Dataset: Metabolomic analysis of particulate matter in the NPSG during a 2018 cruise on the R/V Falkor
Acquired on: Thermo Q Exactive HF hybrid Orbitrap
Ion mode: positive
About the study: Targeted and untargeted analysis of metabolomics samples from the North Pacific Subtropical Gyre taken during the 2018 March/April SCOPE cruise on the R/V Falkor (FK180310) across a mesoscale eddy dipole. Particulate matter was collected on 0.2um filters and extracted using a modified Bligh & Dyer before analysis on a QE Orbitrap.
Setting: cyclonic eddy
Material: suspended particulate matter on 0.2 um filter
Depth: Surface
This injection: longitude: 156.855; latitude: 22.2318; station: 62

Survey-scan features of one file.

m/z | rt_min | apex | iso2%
227.092 | 6.17 | 6.7e4 | -
244.191 | 6.17 | 5.8e4 | -
218.103 | 6.21 | 6.8e4 | -
340.197 | 6.21 | 5.8e4 | -
394.207 | 6.21 | 5.8e4 | -
176.092 | 6.23 | 2.2e5 | -
188.071 | 6.23 | 1.5e5 | -
205.097 | 6.23 | 1.4e5 | -
208.116 | 6.23 | 7.8e4 | -
231.116 | 6.23 | 7.1e4 | -
223.097 | 6.23 | 7.0e4 | -
191.089 | 6.23 | 6.6e4 | -
273.170 | 6.23 | 5.6e4 | -
188.092 | 6.23 | 5.5e4 | -
347.145 | 6.23 | 5.4e4 | -
336.326 | 6.23 | 4.9e4 | -
325.164 | 6.24 | 5.8e4 | -
101.080 | 6.24 | 5.7e4 | -
139.087 | 6.24 | 5.6e4 | -
268.155 | 6.24 | 5.5e4 | -
157.122 | 6.24 | 4.9e4 | -
392.265 | 6.28 | 5.9e4 | -
259.154 | 6.29 | 5.5e4 | -
226.108 | 6.31 | 8.2e4 | -
295.191 | 6.31 | 7.2e4 | -
278.196 | 6.31 | 6.1e4 | -
322.223 | 6.31 | 5.9e4 | -
122.547 | 6.31 | 5.6e4 | -
396.038 | 6.31 | 5.0e4 | -
354.212 | 6.32 | 6.0e4 | -
171.065 | 6.34 | 1.8e5 | -
452.249 | 6.34 | 5.7e4 | -
83.086 | 6.34 | 5.2e4 | -
464.286 | 6.34 | 4.6e4 | -
222.149 | 6.35 | 6.0e4 | -
232.191 | 6.35 | 4.9e4 | -
221.154 | 6.35 | 4.8e4 | -
354.051 | 6.37 | 6.6e4 | -
95.050 | 6.38 | 1.3e5 | -
292.212 | 6.38 | 6.8e4 | -
122.105 | 6.38 | 6.3e4 | -
140.079 | 6.38 | 5.6e4 | -
251.985 | 6.40 | 5.3e4 | -
201.025 | 6.41 | 2.6e5 | -
188.038 | 6.41 | 1.0e5 | -
237.112 | 6.41 | 6.3e4 | -
271.191 | 6.41 | 5.7e4 | -
268.155 | 6.41 | 5.4e4 | -
243.207 | 6.41 | 5.0e4 | -
393.231 | 6.43 | 4.3e4 | -
244.093 | 6.47 | 1.8e5 | -
205.122 | 6.47 | 5.9e4 | -
354.212 | 6.47 | 5.6e4 | -
182.082 | 6.47 | 5.1e4 | -
142.123 | 6.47 | 4.9e4 | -
278.196 | 6.47 | 4.8e4 | -
102.128 | 6.49 | 5.6e4 | -
388.233 | 6.49 | 5.0e4 | -
118.123 | 6.49 | 5.0e4 | -
169.069 | 6.49 | 4.6e4 | -
147.984 | 6.50 | 5.7e4 | -
108.081 | 6.50 | 5.5e4 | -
177.058 | 6.52 | 7.2e4 | -
227.092 | 6.52 | 6.5e4 | -
120.973 | 6.52 | 5.6e4 | -
192.123 | 6.53 | 7.3e4 | -
223.097 | 6.53 | 5.9e4 | -
247.167 | 6.53 | 5.2e4 | -
113.071 | 6.53 | 5.1e4 | -
93.041 | 6.55 | 5.2e4 | -
262.129 | 6.58 | 5.5e4 | -
221.084 | 6.59 | 1.3e5 | -
172.097 | 6.61 | 1.1e5 | -
159.065 | 6.61 | 6.3e4 | -
174.113 | 6.62 | 2.3e5 | -
198.113 | 6.62 | 1.0e5 | -
175.042 | 6.62 | 7.4e4 | -
225.123 | 6.62 | 5.9e4 | -
83.086 | 6.62 | 5.7e4 | -
140.079 | 6.62 | 5.4e4 | -
126.092 | 6.62 | 4.9e4 | -
210.088 | 6.64 | 1.2e5 | -
153.041 | 6.64 | 8.6e4 | -
211.080 | 6.64 | 7.4e4 | -
228.080 | 6.64 | 7.1e4 | -
122.072 | 6.64 | 6.0e4 | -
101.080 | 6.64 | 5.9e4 | -
402.249 | 6.64 | 5.9e4 | -
338.181 | 6.64 | 5.5e4 | -
221.154 | 6.64 | 5.2e4 | -
213.110 | 6.65 | 2.6e5 | -
285.145 | 6.65 | 2.4e5 | -
154.051 | 6.65 | 7.7e4 | -
176.111 | 6.65 | 7.6e4 | -
200.128 | 6.65 | 6.6e4 | -
84.056 | 6.65 | 5.4e4 | -
362.181 | 6.65 | 4.7e4 | -
135.030 | 6.67 | 2.8e5 | -
303.106 | 6.67 | 7.9e4 | -
259.077 | 6.67 | 7.3e4 | -
448.254 | 6.67 | 5.9e4 | -
319.195 | 6.67 | 5.7e4 | -
281.175 | 6.67 | 5.6e4 | -
271.117 | 6.67 | 5.6e4 | -
183.113 | 6.68 | 6.3e4 | -
93.041 | 6.68 | 6.2e4 | -
117.103 | 6.68 | 5.2e4 | -
256.079 | 6.70 | 2.5e5 | -
110.035 | 6.70 | 1.1e5 | -
138.028 | 6.70 | 9.6e4 | -
325.088 | 6.70 | 8.8e4 | -
156.052 | 6.70 | 8.2e4 | -
190.013 | 6.70 | 6.3e4 | -
101.108 | 6.70 | 5.8e4 | -
139.050 | 6.71 | 1.7e5 | -
216.123 | 6.71 | 9.9e4 | -
197.115 | 6.71 | 9.3e4 | -
216.107 | 6.71 | 9.1e4 | -
165.051 | 6.71 | 8.0e4 | -
273.170 | 6.71 | 7.5e4 | -
420.223 | 6.71 | 6.0e4 | -
159.117 | 6.71 | 5.4e4 | -
83.086 | 6.74 | 6.1e4 | -
317.160 | 6.74 | 5.1e4 | -
88.040 | 6.76 | 7.2e4 | -
381.231 | 6.76 | 6.5e4 | -
113.071 | 6.76 | 5.7e4 | -
292.212 | 6.76 | 5.4e4 | -
231.123 | 6.77 | 9.4e4 | -
108.081 | 6.77 | 7.2e4 | -
214.108 | 6.77 | 7.2e4 | -
289.165 | 6.79 | 7.3e4 | -
251.164 | 6.79 | 6.6e4 | -
90.092 | 6.79 | 6.3e4 | -
341.104 | 6.80 | 6.3e4 | -
259.154 | 6.80 | 5.9e4 | -
207.138 | 6.82 | 7.5e4 | -
186.160 | 6.82 | 7.1e4 | -
329.159 | 6.82 | 6.2e4 | -
336.326 | 6.82 | 4.8e4 | -
149.117 | 6.83 | 6.4e4 | -
272.186 | 6.83 | 6.2e4 | -
284.149 | 6.85 | 5.1e4 | -
85.077 | 6.86 | 5.5e4 | -
110.069 | 6.86 | 4.5e4 | -
127.050 | 6.88 | 1.5e5 | -
187.144 | 6.88 | 7.9e4 | -
218.103 | 6.88 | 7.3e4 | -
109.040 | 6.88 | 6.4e4 | -
185.154 | 6.88 | 6.2e4 | -
143.107 | 6.88 | 6.2e4 | -
101.080 | 6.88 | 5.6e4 | -
118.123 | 6.88 | 5.4e4 | -
402.249 | 6.88 | 5.4e4 | -
406.207 | 6.88 | 5.2e4 | -
158.154 | 6.89 | 1.5e5 | -
404.264 | 6.89 | 7.1e4 | -
300.181 | 6.89 | 6.4e4 | -
103.087 | 6.89 | 5.6e4 | -
161.133 | 6.89 | 5.5e4 | -
388.233 | 6.89 | 5.4e4 | -
71.050 | 6.89 | 5.3e4 | -
168.102 | 6.91 | 1.8e5 | -
130.050 | 6.91 | 9.8e4 | -
244.118 | 6.91 | 7.7e4 | -
64.017 | 6.91 | 6.6e4 | -
140.107 | 6.91 | 6.5e4 | -
411.989 | 6.91 | 6.0e4 | -
271.190 | 6.91 | 5.1e4 | -
125.020 | 6.91 | 4.8e4 | -
189.123 | 6.92 | 2.0e5 | -
206.139 | 6.92 | 1.4e5 | -
85.029 | 6.92 | 1.2e5 | -
237.987 | 6.92 | 1.0e5 | -
61.011 | 6.92 | 7.2e4 | -
188.092 | 6.92 | 7.0e4 | -
244.191 | 6.92 | 6.1e4 | -
396.037 | 6.92 | 6.0e4 | -
314.998 | 6.92 | 5.5e4 | -
182.081 | 6.92 | 5.5e4 | -
202.108 | 6.94 | 8.4e4 | -
122.547 | 6.94 | 7.9e4 | -
184.097 | 6.94 | 6.7e4 | -
318.228 | 6.97 | 6.7e4 | -
197.081 | 6.97 | 5.0e4 | -
100.113 | 7.00 | 6.6e4 | -
156.102 | 7.01 | 1.3e5 | -
240.123 | 7.01 | 5.8e4 | -
198.113 | 7.01 | 5.6e4 | -
222.149 | 7.01 | 5.4e4 | -
119.069 | 7.01 | 5.0e4 | -
63.064 | 7.03 | 1.4e5 | -
95.050 | 7.03 | 9.7e4 | -
143.107 | 7.03 | 6.1e4 | -
93.041 | 7.03 | 5.5e4 | -
209.154 | 7.04 | 6.7e4 | -
237.112 | 7.04 | 6.5e4 | -
299.185 | 7.04 | 5.5e4 | -
432.259 | 7.04 | 5.2e4 | -
136.076 | 7.06 | 6.2e4 | -
